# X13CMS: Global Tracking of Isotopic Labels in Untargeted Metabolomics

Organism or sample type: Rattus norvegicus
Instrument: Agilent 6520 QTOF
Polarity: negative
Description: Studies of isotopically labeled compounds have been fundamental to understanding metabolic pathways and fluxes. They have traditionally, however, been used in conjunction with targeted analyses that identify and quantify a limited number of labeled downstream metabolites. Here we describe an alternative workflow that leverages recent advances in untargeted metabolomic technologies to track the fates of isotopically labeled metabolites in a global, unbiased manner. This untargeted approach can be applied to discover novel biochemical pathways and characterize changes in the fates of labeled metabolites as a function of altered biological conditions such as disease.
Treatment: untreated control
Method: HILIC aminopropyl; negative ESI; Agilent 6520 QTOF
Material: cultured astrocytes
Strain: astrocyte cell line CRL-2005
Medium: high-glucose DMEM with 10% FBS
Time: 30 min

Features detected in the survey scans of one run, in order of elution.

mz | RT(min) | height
764.441 | 20.59 | 3.6e3
767.436 | 20.59 | 3.3e3
675.561 | 20.59 | 3.1e3
646.596 | 20.59 | 3.1e3
822.429 | 20.59 | 3.0e3
652.520 | 20.59 | 2.3e3
680.499 | 20.61 | 6.2e3
791.466 | 20.61 | 5.8e3
883.358 | 20.61 | 3.9e3
971.300 | 20.61 | 2.8e3
739.458 | 20.61 | 2.5e3
1026.289 | 20.61 | 2.5e3
852.381 | 20.62 | 5.0e3
766.437 | 20.64 | 4.2e3
784.508 | 20.64 | 2.8e3
966.343 | 20.64 | 2.5e3
968.317 | 20.66 | 3.8e3
910.351 | 20.66 | 3.6e3
878.445 | 20.66 | 2.3e3
650.521 | 20.67 | 5.5e3
1026.262 | 20.67 | 3.0e3
850.419 | 20.67 | 2.7e3
250.833 | 20.67 | 2.7e3
790.438 | 20.69 | 7.3e3
824.402 | 20.69 | 3.8e3
797.421 | 20.69 | 3.4e3
853.384 | 20.69 | 3.4e3
785.478 | 20.69 | 2.4e3
589.567 | 20.70 | 6.3e3
734.469 | 20.70 | 5.6e3
706.485 | 20.70 | 4.7e3
854.376 | 20.70 | 4.7e3
737.460 | 20.70 | 4.5e3
788.485 | 20.70 | 3.0e3
587.571 | 20.70 | 2.4e3
704.527 | 20.70 | 2.3e3
972.289 | 20.72 | 4.0e3
881.379 | 20.72 | 3.0e3
711.039 | 20.72 | 2.5e3
677.506 | 20.73 | 5.3e3
